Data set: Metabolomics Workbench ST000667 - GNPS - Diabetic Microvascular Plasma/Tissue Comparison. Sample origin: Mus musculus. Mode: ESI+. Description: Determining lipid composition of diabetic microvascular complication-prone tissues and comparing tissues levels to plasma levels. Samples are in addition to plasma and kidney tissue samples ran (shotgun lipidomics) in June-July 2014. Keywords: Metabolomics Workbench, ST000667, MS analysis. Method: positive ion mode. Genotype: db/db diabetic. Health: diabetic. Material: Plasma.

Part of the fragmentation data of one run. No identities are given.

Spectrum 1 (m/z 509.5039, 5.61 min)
# dominant [25-100%]
59.063, 509.502
# intermediate [5-25%]
435.413, 473.429, 491.456, 491.484, 492.291, 492.423
# minor [0-5%]
59.085, 116.970, 149.136, 195.037, 241.004

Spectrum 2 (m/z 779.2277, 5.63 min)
# dominant [25-100%]
779.228
# intermediate [5-25%]
223.065, 281.051, 283.045, 342.019, 355.071, 356.066, 357.070, 358.069, 371.098, 372.102, 373.103, 374.100, 430.084, 431.087, 432.085, 445.118, 446.121, 447.118, 448.123, 505.103, 506.103, 744.202
# minor [0-5%]
184.074, 282.052, 284.042, 297.081, 300.070, 341.016, 343.020, 429.092, 504.112, 520.132, 522.132, 719.461, 744.168

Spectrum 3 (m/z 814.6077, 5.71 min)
# dominant [25-100%]
756.552
# intermediate [5-25%]
184.073, 814.604

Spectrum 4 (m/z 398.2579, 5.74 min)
# dominant [25-100%]
319.197, 320.198, 338.212
# intermediate [5-25%]
166.063, 195.033, 274.977, 293.177, 320.226, 337.188, 337.205, 381.235
# minor [0-5%]
59.064, 86.100, 95.088, 162.965, 163.017, 216.955, 311.186, 312.210, 319.293, 337.229

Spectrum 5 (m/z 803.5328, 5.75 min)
# dominant [25-100%]
803.541
# intermediate [5-25%]
620.473, 744.467
# minor [0-5%]
146.982, 184.074, 219.176, 220.178, 598.489, 619.469, 743.464, 756.566, 757.557, 778.538, 780.555

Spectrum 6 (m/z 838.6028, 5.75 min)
# dominant [25-100%]
780.555
# intermediate [5-25%]
184.074, 838.608

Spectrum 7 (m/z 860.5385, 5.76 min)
# dominant [25-100%]
778.536, 802.563, 860.539
# intermediate [5-25%]
595.461, 619.465, 719.471
# minor [0-5%]
86.099, 146.976, 573.474, 595.504, 626.513, 669.470, 669.490, 669.510, 776.056, 800.464, 816.524, 829.555, 843.548, 852.569

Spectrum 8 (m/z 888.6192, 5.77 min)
# dominant [25-100%]
830.571
# intermediate [5-25%]
184.074, 888.623

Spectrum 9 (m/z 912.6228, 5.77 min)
# dominant [25-100%]
854.568
# intermediate [5-25%]
184.073, 718.547, 718.578, 718.606, 802.538, 830.575, 854.611
# minor [0-5%]
524.314, 749.428, 780.555, 803.500, 826.529, 852.524

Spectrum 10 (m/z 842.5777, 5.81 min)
# dominant [25-100%]
783.563, 784.564, 842.583
# intermediate [5-25%]
184.074, 518.320
# minor [0-5%]
185.076, 186.077, 339.288, 389.295, 437.205, 459.261, 619.469, 659.409, 668.918, 710.589, 779.520, 781.553, 782.556, 802.527, 802.551, 803.539, 804.559, 805.544, 808.559, 820.024, 820.521, 825.469, 825.571, 825.623

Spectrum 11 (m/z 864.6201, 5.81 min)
# dominant [25-100%]
806.569
# intermediate [5-25%]
184.074

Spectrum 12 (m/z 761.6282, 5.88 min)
# dominant [25-100%]
184.073, 703.574
# intermediate [5-25%]
761.624

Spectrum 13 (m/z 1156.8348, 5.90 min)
# dominant [25-100%]
703.570, 725.554, 726.558, 804.552, 805.551, 1156.839
# intermediate [5-25%]
184.073, 622.487, 666.488, 704.583, 727.574, 745.482, 782.577, 802.530, 806.557, 806.585, 828.549, 1096.534
# minor [0-5%]
542.489, 621.484, 667.480, 667.508, 741.577, 744.548, 746.484, 747.474, 766.543, 778.532, 780.565, 781.554, 783.579, 788.629, 803.543, 829.556, 962.581, 1096.566

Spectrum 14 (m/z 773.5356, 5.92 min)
# dominant [25-100%]
184.074, 744.548, 745.559, 746.560, 766.531, 773.542
# intermediate [5-25%]
185.076, 583.466, 619.459, 715.551, 742.567, 746.539, 747.555, 756.544, 757.556, 763.563, 764.517, 768.549
# minor [0-5%]
87.095, 125.002, 186.075, 186.088, 186.186, 496.336, 599.490, 619.499, 621.478, 632.477, 704.474, 725.562, 740.567, 743.458, 747.581, 762.559, 767.546

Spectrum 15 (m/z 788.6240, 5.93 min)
# dominant [25-100%]
647.504, 788.625
# intermediate [5-25%]
184.074
# minor [0-5%]
361.272, 502.332, 577.519, 599.504, 605.513, 729.497, 730.538, 770.623

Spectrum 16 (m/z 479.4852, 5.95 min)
# dominant [25-100%]
59.066, 137.132, 314.986, 421.371, 461.464, 462.457, 479.491
# intermediate [5-25%]
157.094, 195.037

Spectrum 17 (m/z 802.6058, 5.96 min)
# dominant [25-100%]
744.550
# intermediate [5-25%]
184.073, 619.469, 743.458
# minor [0-5%]
597.485, 780.547, 781.567

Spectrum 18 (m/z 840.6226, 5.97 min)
# dominant [25-100%]
782.568
# intermediate [5-25%]
184.073

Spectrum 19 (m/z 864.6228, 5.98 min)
# dominant [25-100%]
806.567
# intermediate [5-25%]
184.073, 864.618

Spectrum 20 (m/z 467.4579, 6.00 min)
# dominant [25-100%]
59.063, 467.453
# intermediate [5-25%]
432.438, 449.430
# minor [0-5%]
69.072, 196.045, 273.016

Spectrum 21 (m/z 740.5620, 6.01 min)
# dominant [25-100%]
740.554
# intermediate [5-25%]
184.072, 599.495
# minor [0-5%]
314.275, 546.505, 597.489, 598.486

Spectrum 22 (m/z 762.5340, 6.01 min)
# dominant [25-100%]
577.522, 762.534
# intermediate [5-25%]
184.072, 621.481, 703.476
# minor [0-5%]
119.089, 135.116, 185.075, 185.080, 186.074, 195.032, 568.497, 577.562, 579.484, 621.523, 695.456, 703.434, 704.556, 704.573, 704.594, 732.528, 732.572, 733.481, 754.525, 754.573

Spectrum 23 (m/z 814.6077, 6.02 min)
# dominant [25-100%]
756.551
# intermediate [5-25%]
184.073
# minor [0-5%]
754.533

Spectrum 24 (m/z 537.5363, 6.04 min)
# dominant [25-100%]
59.062, 238.997, 281.054, 282.052, 435.163, 446.395, 505.423, 520.448, 520.471, 537.535
# intermediate [5-25%]
59.083, 109.066, 195.036, 342.016, 442.120, 502.393, 520.119

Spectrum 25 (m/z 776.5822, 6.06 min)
# dominant [25-100%]
184.074, 635.505
# intermediate [5-25%]
281.057, 355.069, 371.100, 429.080, 503.103, 732.578
# minor [0-5%]
251.240, 445.121, 621.497, 759.562

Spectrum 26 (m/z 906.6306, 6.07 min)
# dominant [25-100%]
628.536, 629.540
# intermediate [5-25%]
627.534, 889.569
# minor [0-5%]
341.303, 342.307, 343.309, 807.573, 862.530

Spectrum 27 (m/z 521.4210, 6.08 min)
# dominant [25-100%]
181.049, 433.332, 465.357, 521.424
# intermediate [5-25%]
153.053, 163.042, 445.371, 489.385
# minor [0-5%]
59.063, 71.088, 83.088, 107.051, 121.031, 135.049, 137.056, 195.068, 199.056, 199.065, 213.073, 213.088, 417.064, 463.870, 503.426

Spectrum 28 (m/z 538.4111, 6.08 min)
# dominant [25-100%]
181.053, 433.333, 465.359, 521.416
# intermediate [5-25%]
153.061, 163.039, 199.060, 239.009, 415.318, 538.405
# minor [0-5%]
71.090, 85.100, 121.028, 135.041, 137.022, 155.035, 177.093, 183.069, 195.080, 205.085, 207.099, 213.071, 223.094, 281.053, 407.317, 475.379, 497.282

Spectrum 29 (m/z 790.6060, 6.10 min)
# dominant [25-100%]
369.351, 732.549
# intermediate [5-25%]
184.073, 404.389, 649.532
# minor [0-5%]
605.539, 648.529

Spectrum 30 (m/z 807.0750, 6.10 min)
# dominant [25-100%]
184.073
# intermediate [5-25%]
125.000, 803.978
# minor [0-5%]
86.098, 166.062, 184.962, 185.075, 496.338, 550.326

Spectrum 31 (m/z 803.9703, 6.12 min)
# dominant [25-100%]
184.073, 782.566, 783.570
# intermediate [5-25%]
185.072, 745.571, 758.558, 784.569
# minor [0-5%]
186.077, 253.087, 435.433, 784.618

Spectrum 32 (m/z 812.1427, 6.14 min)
# dominant [25-100%]
184.075, 185.075, 186.077, 627.529, 807.566
# intermediate [5-25%]
125.001, 187.075, 617.992, 618.017, 627.552, 782.549, 782.586, 794.591, 795.550, 800.577, 806.584
# minor [0-5%]
86.099, 783.534, 783.569, 792.563

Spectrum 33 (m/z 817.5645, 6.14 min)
# dominant [25-100%]
184.074, 759.572, 806.568
# intermediate [5-25%]
645.484, 758.572, 769.475
# minor [0-5%]
185.077, 623.509, 757.137, 805.579, 807.575, 808.575, 809.583, 810.583

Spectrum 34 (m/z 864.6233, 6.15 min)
# dominant [25-100%]
806.566
# intermediate [5-25%]
184.074, 864.620

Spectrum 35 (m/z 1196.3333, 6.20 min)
# dominant [25-100%]
184.074, 758.572, 759.581, 780.558, 782.561, 782.593, 783.581, 792.592, 804.549, 805.539, 1196.328
# intermediate [5-25%]
504.340, 621.492, 745.474, 758.596, 766.563, 767.563, 767.605, 783.550, 784.568, 793.595, 794.556, 805.583, 806.544, 817.568, 817.600, 828.516, 828.557, 832.566, 832.588, 832.613, 833.599, 854.551, 854.603, 1148.337
# minor [0-5%]
781.590

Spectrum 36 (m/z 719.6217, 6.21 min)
# dominant [25-100%]
184.073, 185.076
# intermediate [5-25%]
186.077
# minor [0-5%]
86.097, 125.000, 701.585, 717.297

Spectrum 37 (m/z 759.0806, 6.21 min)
# dominant [25-100%]
184.073
# intermediate [5-25%]
86.098, 125.000, 756.135
# minor [0-5%]
60.083, 166.063, 184.850, 184.962, 185.072, 185.168, 478.327, 496.339, 502.328, 575.502

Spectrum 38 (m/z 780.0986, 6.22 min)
# dominant [25-100%]
184.073, 758.570, 759.573, 760.576
# intermediate [5-25%]
185.077
# minor [0-5%]
125.000, 186.077, 597.483, 721.476

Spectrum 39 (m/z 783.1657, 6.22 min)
# dominant [25-100%]
184.073
# intermediate [5-25%]
125.000
# minor [0-5%]
86.098, 166.063, 185.076, 496.340, 526.332, 780.048

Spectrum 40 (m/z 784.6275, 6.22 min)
# dominant [25-100%]
184.073, 185.076
# intermediate [5-25%]
186.078, 782.054
# minor [0-5%]
86.098, 125.000
